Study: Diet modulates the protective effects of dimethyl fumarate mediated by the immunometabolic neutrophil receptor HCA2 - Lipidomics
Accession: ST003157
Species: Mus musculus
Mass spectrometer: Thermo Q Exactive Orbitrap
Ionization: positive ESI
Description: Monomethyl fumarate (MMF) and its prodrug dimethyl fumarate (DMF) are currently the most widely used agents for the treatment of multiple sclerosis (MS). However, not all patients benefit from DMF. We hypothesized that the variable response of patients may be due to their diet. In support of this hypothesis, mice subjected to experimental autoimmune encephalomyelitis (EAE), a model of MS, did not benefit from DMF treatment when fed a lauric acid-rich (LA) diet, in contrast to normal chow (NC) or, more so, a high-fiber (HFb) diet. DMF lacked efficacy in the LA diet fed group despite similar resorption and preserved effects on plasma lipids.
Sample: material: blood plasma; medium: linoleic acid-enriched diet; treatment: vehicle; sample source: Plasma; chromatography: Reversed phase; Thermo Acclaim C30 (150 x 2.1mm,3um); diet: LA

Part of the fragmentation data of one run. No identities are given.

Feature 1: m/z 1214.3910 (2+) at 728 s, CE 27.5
Mz=244.9718; relInt=39 / Mz=257.8189; relInt=41 /
Mz=322.6582; relInt=43 / Mz=436.7563; relInt=48 /
Mz=651.5363; relInt=100 / Mz=772.6662; relInt=63 /
Mz=775.5223; relInt=77 / Mz=834.6054; relInt=82 /
Mz=887.3259; relInt=49 / Mz=962.9774; relInt=50 /
Mz=1457.2670; relInt=62 / Mz=1548.7119; relInt=61 /
Mz=1573.3379; relInt=61 / Mz=2184.2786; relInt=58

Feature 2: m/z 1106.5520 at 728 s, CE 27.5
Mz=80.1016; relInt=19 / Mz=86.0967; relInt=35 /
Mz=91.9512; relInt=96 / Mz=146.9828; relInt=61 /
Mz=276.2746; relInt=26 / Mz=420.9416; relInt=26 /
Mz=459.9155; relInt=29 / Mz=480.6524; relInt=27 /
Mz=572.7852; relInt=25 / Mz=613.5982; relInt=23 /
Mz=651.5351; relInt=100 / Mz=775.5304; relInt=40 /
Mz=834.6000; relInt=79

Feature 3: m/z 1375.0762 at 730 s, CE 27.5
Mz=146.9818; relInt=77 / Mz=182.9279; relInt=16 /
Mz=427.9823; relInt=19 / Mz=522.3581; relInt=20 /
Mz=625.5176; relInt=60 / Mz=651.5325; relInt=100 /
Mz=747.8795; relInt=18 / Mz=775.5271; relInt=24 /
Mz=834.5987; relInt=35

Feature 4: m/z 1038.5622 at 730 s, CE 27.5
Mz=79.9742; relInt=15 / Mz=86.0968; relInt=22 /
Mz=91.9481; relInt=31 / Mz=91.9541; relInt=38 /
Mz=146.9823; relInt=46 / Mz=226.7488; relInt=15 /
Mz=385.4345; relInt=14 / Mz=437.1591; relInt=18 /
Mz=519.5446; relInt=14 / Mz=539.0394; relInt=13 /
Mz=651.5354; relInt=100 / Mz=775.5238; relInt=58 /
Mz=834.5927; relInt=43 / Mz=978.3378; relInt=15

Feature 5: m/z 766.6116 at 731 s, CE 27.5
Mz=75.9220; relInt=4 / Mz=86.0965; relInt=7 /
Mz=91.9491; relInt=10 / Mz=91.9549; relInt=9 /
Mz=146.9823; relInt=9 / Mz=184.0739; relInt=100 /
Mz=369.1642; relInt=4 / Mz=374.1853; relInt=4 /
Mz=477.9145; relInt=5

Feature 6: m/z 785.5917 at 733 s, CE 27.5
Mz=86.0967; relInt=6 / Mz=184.0740; relInt=100 /
Mz=185.0774; relInt=10

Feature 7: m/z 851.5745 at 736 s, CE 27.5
Mz=86.0967; relInt=9 / Mz=91.9526; relInt=21 /
Mz=146.9823; relInt=17 / Mz=162.9564; relInt=15 /
Mz=184.0739; relInt=100 / Mz=185.0774; relInt=12 /
Mz=328.3455; relInt=4 / Mz=352.1221; relInt=4 /
Mz=406.9088; relInt=5 / Mz=562.5421; relInt=5 /
Mz=611.6113; relInt=4 / Mz=662.3583; relInt=5

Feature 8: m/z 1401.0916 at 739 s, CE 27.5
Mz=102.9597; relInt=8 / Mz=146.9823; relInt=54 /
Mz=295.2680; relInt=9 / Mz=651.5331; relInt=100 /
Mz=775.5263; relInt=24 / Mz=822.6033; relInt=10 /
Mz=834.5920; relInt=24 / Mz=879.4967; relInt=10 /
Mz=923.5980; relInt=10 / Mz=1393.4031; relInt=10

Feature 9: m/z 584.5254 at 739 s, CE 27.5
Mz=63.0233; relInt=22 / Mz=79.9788; relInt=21 /
Mz=91.9473; relInt=49 / Mz=91.9535; relInt=100 /
Mz=114.8823; relInt=28 / Mz=478.9338; relInt=28 /
Mz=509.5610; relInt=28

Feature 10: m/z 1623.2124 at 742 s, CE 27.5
Mz=146.9821; relInt=24 / Mz=184.0738; relInt=100 /
Mz=532.0841; relInt=4 / Mz=639.5378; relInt=12 /
Mz=640.5374; relInt=7 / Mz=651.5363; relInt=21 /
Mz=652.5408; relInt=10 / Mz=751.5291; relInt=5 /
Mz=763.5374; relInt=6 / Mz=775.5319; relInt=6 /
Mz=776.5388; relInt=5 / Mz=810.6011; relInt=6 /
Mz=822.6000; relInt=5 / Mz=834.5949; relInt=5 /
Mz=835.6067; relInt=8

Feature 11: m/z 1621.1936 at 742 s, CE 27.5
Mz=146.9817; relInt=53 / Mz=171.9076; relInt=9 /
Mz=184.0732; relInt=43 / Mz=261.0995; relInt=13 /
Mz=339.3679; relInt=12 / Mz=387.8423; relInt=13 /
Mz=587.8671; relInt=14 / Mz=610.8093; relInt=14 /
Mz=625.5199; relInt=29 / Mz=636.2344; relInt=15 /
Mz=639.5372; relInt=21 / Mz=651.5376; relInt=100 /
Mz=652.5425; relInt=45 / Mz=749.5115; relInt=14 /
Mz=775.5330; relInt=19 / Mz=834.6047; relInt=33 /
Mz=835.6097; relInt=21 / Mz=935.1208; relInt=19 /
Mz=1529.4885; relInt=18

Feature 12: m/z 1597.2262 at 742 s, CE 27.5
Mz=146.9823; relInt=8 / Mz=184.0738; relInt=100 /
Mz=185.0780; relInt=7 / Mz=284.7787; relInt=4 /
Mz=802.2831; relInt=5 / Mz=1476.4502; relInt=7 /
Mz=1489.3646; relInt=6
